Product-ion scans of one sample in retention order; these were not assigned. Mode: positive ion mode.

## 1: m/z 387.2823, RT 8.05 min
<MZ>135.0786 151.0740 159.0789 161.0972 163.1094 173.0947 175.1085 176.0796 177.0897 178.0975 189.1266 191.1061 192.1105 205.1206 206.1227</MZ>
<ab>72 340 59 44 96 70 179 82 276 65 98 999 158 270 51</ab>

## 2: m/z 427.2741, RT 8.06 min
<MZ>109.0998 123.0800 137.0988 145.0962 147.1151 149.0960 150.0971 151.0754 159.1143 161.1289 165.0674 165.0918 166.0936 185.1339 187.1480 191.1085 205.1228 215.1816 311.1908 329.2001 411.2678 425.3337</MZ>
<ab>79 143 111 92 82 999 78 333 100 61 109 474 178 68 58 79 88 62 276 149 63 66</ab>

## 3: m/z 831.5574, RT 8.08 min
<MZ>155.0712 168.1003 184.0684 222.1514 321.1219 354.2579 369.1810 426.2134 426.2721 427.1767 427.2828 428.2890 429.2898 461.2180 481.3551 485.3581 486.3488 828.5314 829.5494</MZ>
<ab>90 45 76 44 53 66 65 47 626 50 999 242 106 46 47 100 46 61 223</ab>

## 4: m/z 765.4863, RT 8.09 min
<MZ>85.0305 97.0268 151.0721 165.0894 175.1521 209.0732 211.0930 215.1765 255.1212 320.2483 335.1373 357.1467 447.1460 461.2184 461.2532 471.3489 523.2267 543.2141 694.4777</MZ>
<ab>610 740 618 671 595 999 763 626 633 626 603 725 938 648 710 702 717 748 633</ab>

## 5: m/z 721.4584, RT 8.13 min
<MZ>151.0750 184.0764 269.1354 302.0795 343.1684 353.2955 355.2180 367.1915 408.3140 417.2621 663.4640 664.4730 718.4371</MZ>
<ab>821 927 657 628 606 563 628 999 556 692 884 763 664</ab>

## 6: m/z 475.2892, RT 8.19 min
<MZ>165.0907 251.0474 252.0502 307.1079 308.1147 348.1345 363.1737 364.1744 472.3457</MZ>
<ab>52 999 162 767 144 43 490 113 43</ab>

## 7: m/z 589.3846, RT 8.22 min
<MZ>145.0994 175.1107 189.0890 213.1598 221.1496 233.1561 256.2651 275.2011 277.2247 309.0428 317.1770 334.2375 335.1865 335.2490 349.2331 411.9790 413.9665 531.3862 532.3795 558.0262 586.3881 589.3915</MZ>
<ab>43 28 21 24 21 20 23 25 48 21 20 32 20 21 29 20 28 130 31 31 36 999</ab>

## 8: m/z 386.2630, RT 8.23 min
<MZ>107.0845 117.0699 135.0424 136.0460 145.0678 149.0591 173.1056 175.0732 187.0771 187.1154 313.1794 383.3418 384.3482</MZ>
<ab>46 47 999 56 45 63 42 64 59 59 105 162 195</ab>

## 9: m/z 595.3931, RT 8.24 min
<MZ>95.0827 123.0811 159.1095 277.1927 317.0814 317.1793 318.1827 335.1525 335.1917 340.3490 358.2064</MZ>
<ab>44 46 48 40 47 999 245 60 555 40 42</ab>

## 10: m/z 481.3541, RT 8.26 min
<MZ>93.0676 147.1111 149.0949 165.0869 166.0968 169.1038 178.0328 211.0549 225.0889 251.0444 297.1747 315.2345 316.2384 319.2596 321.2639 367.2954 368.3109 397.3112 451.3537 463.3594 479.3040 479.3462</MZ>
<ab>252 304 337 375 244 260 257 230 736 255 463 892 244 709 257 446 252 999 468 257 963 599</ab>

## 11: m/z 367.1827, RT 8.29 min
<MZ>116.9797 130.9978 143.0003 148.9616 153.0215 157.0162 158.9946 170.9955 172.9872 173.0090 174.9901 176.9863 177.0050 184.9888 185.0112 189.0062 190.9996 199.0281 203.0199 253.0744 299.1274 319.1552</MZ>
<ab>285 323 253 358 132 221 263 187 155 282 999 352 187 131 269 570 141 192 189 130 156 152</ab>

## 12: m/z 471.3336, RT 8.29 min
<MZ>106.0712 123.1204 138.0226 155.0770 163.1091 173.0544 189.1643 207.1009 213.0871 251.0428 267.1244 299.1201 307.1101 321.2725 322.2863 363.1752 469.3399</MZ>
<ab>260 313 251 254 423 288 276 294 772 763 313 325 414 837 273 395 999</ab>

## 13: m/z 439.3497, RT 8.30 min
<MZ>107.0818 109.0991 119.0840 121.0987 133.1003 135.1156 147.1160 159.1153 161.1306 163.1467 165.0896 175.1487 177.1635 187.1471 189.1632 191.1806 201.1620 203.1792 204.1816 205.1954 217.1940 437.1942</MZ>
<ab>131 226 283 235 225 218 299 155 124 263 150 155 153 195 860 264 327 999 144 183 211 128</ab>

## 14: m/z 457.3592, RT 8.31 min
<MZ>95.0844 107.0870 121.1005 133.0996 135.1154 147.1124 149.1327 161.1308 163.1474 165.0941 167.1059 189.1626 190.1686 191.1788 192.1806 203.1783 204.1829 205.1920 207.1719 221.1882 235.1661 249.1886</MZ>
<ab>66 53 117 99 123 105 51 130 166 81 57 303 67 639 94 999 241 90 85 90 49 128</ab>

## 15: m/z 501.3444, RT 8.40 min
<MZ>109.0674 137.0513 145.0300 145.0937 149.0989 161.1322 167.0424 177.0518 179.0683 293.1062 316.1996 353.2405 499.2596 499.3822 501.3518</MZ>
<ab>35 38 41 44 40 52 36 38 35 35 40 45 43 373 999</ab>

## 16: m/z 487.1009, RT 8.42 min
<MZ>321.2710 485.1114 485.3601</MZ>
<ab>47 459 999</ab>

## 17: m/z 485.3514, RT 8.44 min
<MZ>121.0634 145.0087 151.0774 165.0900 166.0963 191.1034 192.9014 223.0601 226.0554 227.0458 241.1615 251.1615 252.0448 282.0347 283.0496 303.0578 321.2231 321.2768 375.0110 430.3394 482.3732 483.3599</MZ>
<ab>159 155 209 542 666 169 159 169 171 191 157 199 260 180 155 190 154 999 150 241 203 315</ab>

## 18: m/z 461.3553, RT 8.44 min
<MZ>109.0999 135.0775 149.0947 164.0811 165.0909 166.0967 177.0917 178.0967 191.0697 191.1078 203.1064 204.1089 205.1215 217.1201 223.0632 225.0434 229.1203 243.1355 281.0494 283.0309 299.0629 444.3559</MZ>
<ab>79 83 121 109 840 159 64 77 142 92 999 164 88 72 191 472 128 85 97 69 427 143</ab>

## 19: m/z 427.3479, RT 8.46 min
<MZ>123.1185 137.0956 149.0954 151.0726 165.0908 166.0947 175.1087 177.0922 189.0898 190.0909 191.1106 203.1054 204.1121 205.1201 206.1234 217.1206 231.1369</MZ>
<ab>42 93 162 98 999 76 44 175 303 95 69 926 93 60 43 142 99</ab>

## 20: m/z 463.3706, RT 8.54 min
<MZ>137.0967 149.0963 164.0811 165.0904 166.0958 178.0990 189.1247 203.1042 205.1220 206.1274 444.3576</MZ>
<ab>45 141 63 774 134 97 45 158 999 144 90</ab>

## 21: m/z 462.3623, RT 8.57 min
<MZ>149.0937 164.0821 165.0897 166.0984 178.0983 203.1051 205.1215 206.1259 444.3573</MZ>
<ab>68 86 539 231 101 193 999 143 64</ab>

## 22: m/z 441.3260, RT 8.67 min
<MZ>107.0812 119.0840 121.0997 123.1159 133.0982 135.1156 147.1149 149.1330 161.1333 165.0909 175.1496 177.1609 186.0626 189.1628 190.1655 191.1792 203.1778 204.1800 205.1921 249.1871 277.2132 311.1887</MZ>
<ab>144 137 204 125 248 217 272 284 179 206 165 146 181 647 156 456 999 190 156 152 298 155</ab>

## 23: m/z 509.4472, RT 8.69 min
<MZ>93.0689 95.0831 97.1001 107.0846 109.1005 121.1008 123.1147 125.0933 135.1159 137.1316 139.1107 142.0255 149.1312 153.1267 163.1480 167.1425 181.1568 219.2107 237.2205 238.2240 256.2605 283.2655</MZ>
<ab>191 170 275 165 224 340 224 169 539 163 212 250 556 166 310 169 154 753 999 275 191 176</ab>

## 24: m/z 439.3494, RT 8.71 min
<MZ>95.0845 107.0845 109.0991 121.0985 133.1003 135.1156 147.1160 149.1320 161.1326 163.1469 175.1488 186.0646 187.0713 189.1630 190.1665 191.1787 201.1619 203.1787 204.1827 205.1942 217.1933 277.2147</MZ>
<ab>92 78 80 124 133 118 153 146 94 99 76 81 72 453 82 451 145 999 126 122 100 236</ab>

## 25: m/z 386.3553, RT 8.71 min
<MZ>95.0907 99.0781 116.1042 121.0998 147.1158 154.9988 185.0097 195.0967 197.0818 226.2529 240.2666 252.2683 253.2703 270.2774 271.2790 287.1198 288.2843 350.3436 368.3127 368.3508 369.3553 384.3514</MZ>
<ab>44 79 266 72 78 59 110 64 44 48 180 793 142 999 204 42 45 136 73 388 83 55</ab>

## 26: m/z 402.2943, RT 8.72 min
<MZ>93.0690 115.9632 120.0794 121.0802 133.1026 138.0575 148.1194 149.0984 159.0820 165.0921 166.0855 175.1095 189.1276 255.2084 257.2281 273.2247 293.1790 311.1874 329.1930 353.9554 355.3042 402.2964</MZ>
<ab>86 82 999 159 65 61 88 199 60 141 241 57 125 97 118 102 73 183 89 76 65 65</ab>

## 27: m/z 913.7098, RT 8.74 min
<MZ>121.1010 163.1483 177.1639 189.1660 191.1783 192.1821 203.1788 205.1953 207.1714 217.2005 231.2099 235.1685 247.1684 249.1839 393.3483 394.3525 411.3612 412.3623 439.3575 440.2955 440.3600 457.2661</MZ>
<ab>62 148 88 107 999 183 424 95 71 108 192 108 92 427 136 62 841 168 738 54 268 56</ab>

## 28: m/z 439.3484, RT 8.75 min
<MZ>95.0844 107.0848 109.1008 119.0842 121.1004 133.0999 135.1160 147.1149 149.1317 161.1311 163.1461 167.1064 175.1469 189.1621 191.1777 192.1798 201.1629 203.1796 204.1825 205.1949 215.1793 249.1846</MZ>
<ab>128 140 171 155 141 159 180 172 171 89 95 75 140 521 479 94 238 999 188 210 96 63</ab>

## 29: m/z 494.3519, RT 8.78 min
<MZ>124.0148 155.0134 179.1373 197.1341 322.3074 322.3470 323.3502 340.3568 341.3659 420.3144 420.3464 476.3553</MZ>
<ab>41 110 42 43 42 999 208 251 49 67 58 59</ab>

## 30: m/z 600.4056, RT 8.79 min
<MZ>145.1002 147.0780 157.1001 159.1169 165.0892 171.1166 173.1300 185.1323 195.1170 197.1313 199.1492 203.1443 207.1372 209.1301 221.1526 222.1600 233.1530 237.1493 287.1975 303.1955 352.2398 365.2444</MZ>
<ab>384 254 445 390 399 414 209 370 230 249 235 319 223 252 999 217 290 226 278 315 473 310</ab>

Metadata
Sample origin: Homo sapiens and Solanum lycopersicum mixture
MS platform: maXis
Study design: Benchmark dataset of defined mixtures of four extracts (NIST human serum, two human fecal samples, tomato seedling) at different ratios, run in triplicate. Three chromatographic conditions were run on a qTOF to test ordination methods.
Preparation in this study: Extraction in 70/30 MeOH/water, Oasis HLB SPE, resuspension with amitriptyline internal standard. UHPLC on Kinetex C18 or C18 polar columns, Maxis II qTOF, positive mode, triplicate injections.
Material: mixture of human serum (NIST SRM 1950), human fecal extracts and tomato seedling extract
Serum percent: 0
Extract: 70/30 methanol/water, SPE Oasis HLB
Project: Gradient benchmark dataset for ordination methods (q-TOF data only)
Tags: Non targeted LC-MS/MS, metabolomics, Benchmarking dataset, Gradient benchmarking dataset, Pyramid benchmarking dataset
